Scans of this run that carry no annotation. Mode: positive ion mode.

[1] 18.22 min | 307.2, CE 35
mz = [114.1,115.1,177.1,247.3,248.3,265.2,290.2]
RelativeIntensity = [190,55,221,170,52,46,999]

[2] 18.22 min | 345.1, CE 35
mz = [127.1,185.0,227.2,229.1,241.1,245.1,259.3,271.1,283.2,289.1,301.2,327.0]
RelativeIntensity = [45,94,313,206,366,117,155,764,66,437,999,83]

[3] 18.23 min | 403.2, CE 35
mz = [121.1,139.2,155.1,183.1,205.1,223.1,241.1,333.1,335.3,359.3,385.2]
RelativeIntensity = [74,85,76,123,59,369,999,407,127,50,748]

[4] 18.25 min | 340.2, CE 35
mz = [249.0,304.1,304.8,322.7]
RelativeIntensity = [999,89,175,212]

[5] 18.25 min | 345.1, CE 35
mz = [127.0,185.1,227.1,229.2,241.2,245.2,259.1,271.2,283.2,289.2,301.2,326.6,327.3]
RelativeIntensity = [59,75,323,193,393,116,204,738,59,406,999,43,63]

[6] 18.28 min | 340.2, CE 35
mz = [249.0,304.0,304.8,322.7]
RelativeIntensity = [999,81,202,227]

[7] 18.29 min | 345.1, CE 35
mz = [127.0,185.1,227.2,229.2,241.2,245.2,259.3,271.2,283.1,289.1,301.2,326.5,327.2,328.5]
RelativeIntensity = [54,80,267,210,401,128,153,723,67,371,999,44,132,61]

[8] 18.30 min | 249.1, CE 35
mz = [109.1,127.0,145.0,173.2,188.4,203.2,205.0,207.2,213.2,221.1,231.1,232.1,234.1,239.9]
RelativeIntensity = [75,271,300,54,56,145,78,43,76,57,999,49,62,62]

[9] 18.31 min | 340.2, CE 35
mz = [183.1,248.9,304.7,321.2,322.7]
RelativeIntensity = [85,999,251,65,281]

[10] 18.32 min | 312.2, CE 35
mz = [163.0,293.4,294.4,295.0]
RelativeIntensity = [52,44,168,999]

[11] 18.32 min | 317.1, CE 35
mz = [155.0,185.0,203.1,299.2]
RelativeIntensity = [467,999,421,123]

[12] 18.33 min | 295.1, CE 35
mz = [84.9,87.0,97.1,120.1,127.1,133.0,145.0,163.1,166.1,207.1,223.6,241.0,249.2,251.3,258.3,259.0,276.3,277.2,278.3,286.1]
RelativeIntensity = [54,42,65,49,203,236,572,999,217,109,89,42,94,41,47,211,64,366,43,45]

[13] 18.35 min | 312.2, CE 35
mz = [163.0,294.8]
RelativeIntensity = [48,999]

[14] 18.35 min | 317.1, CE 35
mz = [155.1,185.1,203.1,299.2]
RelativeIntensity = [492,999,472,60]

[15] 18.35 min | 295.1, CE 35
mz = [85.0,97.1,120.2,127.0,133.0,145.0,162.9,166.2,207.1,231.0,249.2,259.0,276.6,277.2]
RelativeIntensity = [57,67,54,196,233,555,999,206,104,40,82,201,75,293]

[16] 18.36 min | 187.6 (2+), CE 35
mz = [146.0,167.1,176.0]
RelativeIntensity = [175,759,999]

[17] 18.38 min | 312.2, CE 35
mz = [162.9,294.9]
RelativeIntensity = [48,999]

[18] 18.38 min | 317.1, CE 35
mz = [155.1,185.1,203.0,299.2]
RelativeIntensity = [448,999,408,104]

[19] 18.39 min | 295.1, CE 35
mz = [85.0,97.0,120.2,127.1,133.0,145.1,150.1,163.0,166.2,191.1,207.3,223.5,249.3,251.2,258.9,276.4,277.2,279.1]
RelativeIntensity = [48,56,45,190,237,482,64,999,235,74,62,51,63,55,177,46,261,43]

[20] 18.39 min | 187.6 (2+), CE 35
mz = [115.0,146.0,167.1,175.9]
RelativeIntensity = [41,205,763,999]

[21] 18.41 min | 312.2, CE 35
mz = [163.0,294.3,294.9]
RelativeIntensity = [56,112,999]

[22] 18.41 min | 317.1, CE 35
mz = [155.1,185.1,203.1,299.2]
RelativeIntensity = [458,999,430,153]

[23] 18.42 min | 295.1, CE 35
mz = [84.9,97.1,109.1,127.0,133.0,145.0,150.1,162.9,166.2,191.2,209.2,214.2,223.6,249.1,251.2,254.2,258.9,267.3,277.1,278.4,280.5,286.0]
RelativeIntensity = [76,76,64,187,242,464,105,999,210,146,80,63,209,119,142,64,197,67,450,101,63,112]

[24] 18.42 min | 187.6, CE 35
mz = [96.9,115.0,125.0,143.0,145.9,167.1,169.0,175.9]
RelativeIntensity = [64,91,73,67,506,728,76,999]

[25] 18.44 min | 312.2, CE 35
mz = [163.0,293.2,294.9]
RelativeIntensity = [48,47,999]

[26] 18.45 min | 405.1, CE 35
mz = [319.3,361.2]
RelativeIntensity = [67,999]

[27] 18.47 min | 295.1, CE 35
mz = [123.1,145.0,163.0,166.2,191.0,209.1,221.8,223.6,230.0,249.3,250.4,251.4,254.2,259.1,265.2,266.3,267.2,273.3,277.1,278.4,279.3,286.1]
RelativeIntensity = [72,112,194,46,118,82,44,999,43,53,333,79,102,129,64,44,82,43,328,115,107,112]

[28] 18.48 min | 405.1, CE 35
mz = [319.2,361.2]
RelativeIntensity = [68,999]

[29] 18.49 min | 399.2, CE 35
mz = [131.0,163.0,201.1,205.2,219.2,237.1,366.2,367.3,381.2]
RelativeIntensity = [243,674,115,41,99,999,59,41,46]

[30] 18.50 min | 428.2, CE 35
mz = [135.0,203.2,213.2,231.1,243.2,247.1,248.3,265.4,266.2,296.3,347.1,353.2,354.2,364.3,365.2,383.2,384.2,409.2,410.2]
RelativeIntensity = [366,280,117,193,61,894,203,44,200,46,177,999,299,59,139,103,46,100,80]

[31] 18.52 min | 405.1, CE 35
mz = [319.2,361.2]
RelativeIntensity = [64,999]

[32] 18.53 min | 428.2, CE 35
mz = [135.1,173.1,203.1,204.1,213.2,231.1,243.3,247.2,248.2,265.2,266.1,346.5,347.1,353.2,354.2,365.1,383.0,383.8,384.5,393.0,409.3,410.2]
RelativeIntensity = [529,58,300,61,214,315,120,811,299,50,248,50,262,999,465,224,122,82,66,56,130,169]

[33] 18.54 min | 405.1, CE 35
mz = [319.3,361.3]
RelativeIntensity = [70,999]

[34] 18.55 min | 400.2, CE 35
mz = [131.0,135.0,163.1,213.1,231.0,237.1,238.2,243.3,346.5,347.1,364.3,364.9,382.3,383.0]
RelativeIntensity = [45,446,154,98,280,241,64,68,65,440,150,999,72,184]

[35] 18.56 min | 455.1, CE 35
mz = [185.1,267.3,311.2,329.2,353.2,393.3,395.2,437.2]
RelativeIntensity = [88,121,178,999,121,568,583,119]

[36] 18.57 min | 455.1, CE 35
mz = [185.1,267.2,311.2,329.2,353.2,393.2,395.2,437.2]
RelativeIntensity = [85,110,214,999,110,608,625,127]

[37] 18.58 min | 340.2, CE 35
mz = [249.0,266.7,304.8]
RelativeIntensity = [999,61,52]

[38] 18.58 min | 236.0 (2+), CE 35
mz = [86.1,127.1,185.0,196.1,205.0,213.7,225.0,227.2,243.1,283.1,285.0,301.1,327.0,345.1]
RelativeIntensity = [48,999,70,104,400,245,72,127,153,128,127,42,57,112]

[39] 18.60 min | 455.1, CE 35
mz = [185.1,267.2,311.2,329.2,353.2,393.2,395.2,437.3]
RelativeIntensity = [91,134,229,999,112,604,637,110]

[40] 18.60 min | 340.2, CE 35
mz = [249.0,266.8,304.8]
RelativeIntensity = [999,43,51]

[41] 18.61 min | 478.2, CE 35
mz = [433.2,460.1]
RelativeIntensity = [999,46]

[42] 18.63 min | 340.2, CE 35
mz = [248.9,266.7,304.8]
RelativeIntensity = [999,58,46]

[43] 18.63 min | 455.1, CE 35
mz = [185.1,267.2,311.2,329.1,353.3,393.2,395.2,437.2]
RelativeIntensity = [90,112,198,999,93,564,640,106]

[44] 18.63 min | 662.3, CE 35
mz = [228.3,327.1,340.2,377.4,389.4,432.2,445.8,463.8,475.2,499.5,509.0,510.7,526.3,530.3,546.3,566.6,598.3,612.0,629.0,630.2,643.3,644.4]
RelativeIntensity = [119,275,269,134,251,118,222,244,105,123,477,102,245,286,145,615,403,453,104,720,313,999]

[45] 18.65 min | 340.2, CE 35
mz = [249.0,266.8,304.9]
RelativeIntensity = [999,45,40]

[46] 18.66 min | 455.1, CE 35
mz = [185.1,267.3,311.2,329.2,353.2,393.2,395.2,437.3]
RelativeIntensity = [97,100,179,999,115,624,649,109]

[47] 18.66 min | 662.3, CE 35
mz = [300.1,302.3,340.0,455.7,500.5,501.3,505.2,510.4,513.3,518.0,540.1,547.2,555.1,616.8,618.1,628.2,629.9,630.6,644.1,645.4,646.6,653.2]
RelativeIntensity = [117,160,187,133,137,139,116,109,149,215,117,148,103,276,628,177,167,240,999,130,258,491]

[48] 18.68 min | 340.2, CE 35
mz = [249.0,304.7]
RelativeIntensity = [999,50]

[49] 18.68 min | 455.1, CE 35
mz = [185.0,267.2,311.2,329.2,353.2,393.2,395.2,437.2]
RelativeIntensity = [99,122,181,999,93,621,638,118]

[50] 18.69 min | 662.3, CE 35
mz = [234.0,236.1,254.1,282.0,300.1,302.5,349.0,472.9,499.3,529.2,537.1,562.5,591.2,600.2,613.4,618.7,626.3,630.1,639.9,644.2,644.9,646.0]
RelativeIntensity = [131,107,96,144,343,154,116,97,119,225,123,109,204,253,145,111,140,712,235,999,190,155]

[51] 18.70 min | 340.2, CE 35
mz = [249.0,304.7]
RelativeIntensity = [999,54]

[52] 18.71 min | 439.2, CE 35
mz = [125.1,127.0,145.0,163.0,217.1,241.1,249.0,258.4,259.1,276.3,277.0,288.8,294.4,295.1,306.5,307.1,312.9,376.7,377.4,420.8]
RelativeIntensity = [54,72,178,73,53,102,50,113,522,62,309,121,103,999,112,241,90,68,127,316]

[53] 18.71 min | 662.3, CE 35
mz = [299.4,300.2,340.0,346.1,347.2,408.5,500.9,510.0,528.2,532.1,546.3,571.9,574.6,600.2,612.2,616.6,617.3,629.0,630.0,643.2,644.4,653.5]
RelativeIntensity = [131,316,106,149,151,137,150,125,105,100,96,99,122,111,141,114,98,149,395,141,999,111]

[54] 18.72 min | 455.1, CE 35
mz = [185.1,267.3,311.2,329.2,353.2,393.2,395.2,437.2]
RelativeIntensity = [87,127,221,999,105,616,630,131]

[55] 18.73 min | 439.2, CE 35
mz = [127.0,144.9,163.0,241.0,259.0,276.3,277.0,289.0,295.0,306.9,313.1,376.2,377.1,420.2,420.9]
RelativeIntensity = [58,155,42,105,449,97,286,86,999,370,97,41,44,74,183]

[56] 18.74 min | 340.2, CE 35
mz = [249.0,266.6,304.7]
RelativeIntensity = [999,62,50]

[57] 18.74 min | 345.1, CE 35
mz = [147.1,165.1,227.1,245.2,259.2,271.1,289.2,301.2,327.2]
RelativeIntensity = [64,125,62,492,44,110,999,861,69]

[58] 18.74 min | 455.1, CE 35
mz = [185.2,267.1,311.2,329.1,353.2,393.2,395.2,437.3]
RelativeIntensity = [100,124,221,999,97,594,666,149]

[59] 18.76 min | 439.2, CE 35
mz = [127.1,145.0,163.0,241.0,259.0,276.9,289.0,295.0,307.0,313.1,420.1,420.9]
RelativeIntensity = [47,142,42,80,470,325,88,999,299,86,86,209]

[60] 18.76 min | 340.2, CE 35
mz = [248.9,304.8]
RelativeIntensity = [999,46]

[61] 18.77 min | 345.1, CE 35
mz = [147.1,165.1,227.1,245.1,259.3,271.2,289.1,301.2,327.2]
RelativeIntensity = [55,60,51,458,40,89,999,825,98]

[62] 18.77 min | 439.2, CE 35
mz = [241.1,277.2,278.2,294.7,295.9,297.2,329.3,377.2,378.3,379.3,380.3,381.3,394.2,395.3,396.3,404.4,408.3,412.5,417.5,422.1,423.2,431.1]
RelativeIntensity = [112,105,165,320,212,188,434,237,205,999,110,610,356,434,275,143,198,147,137,910,418,377]

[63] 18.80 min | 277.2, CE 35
mz = [114.1,115.1,217.2,218.3,235.3,260.2]
RelativeIntensity = [124,94,169,58,45,999]

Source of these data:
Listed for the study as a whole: Medicago truncatula, blank sample
MS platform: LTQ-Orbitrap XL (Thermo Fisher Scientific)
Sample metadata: tissue: shoot; cultivar: Jemalong A17; organism: Medicago truncatula; treatment: 15N-labeled
Data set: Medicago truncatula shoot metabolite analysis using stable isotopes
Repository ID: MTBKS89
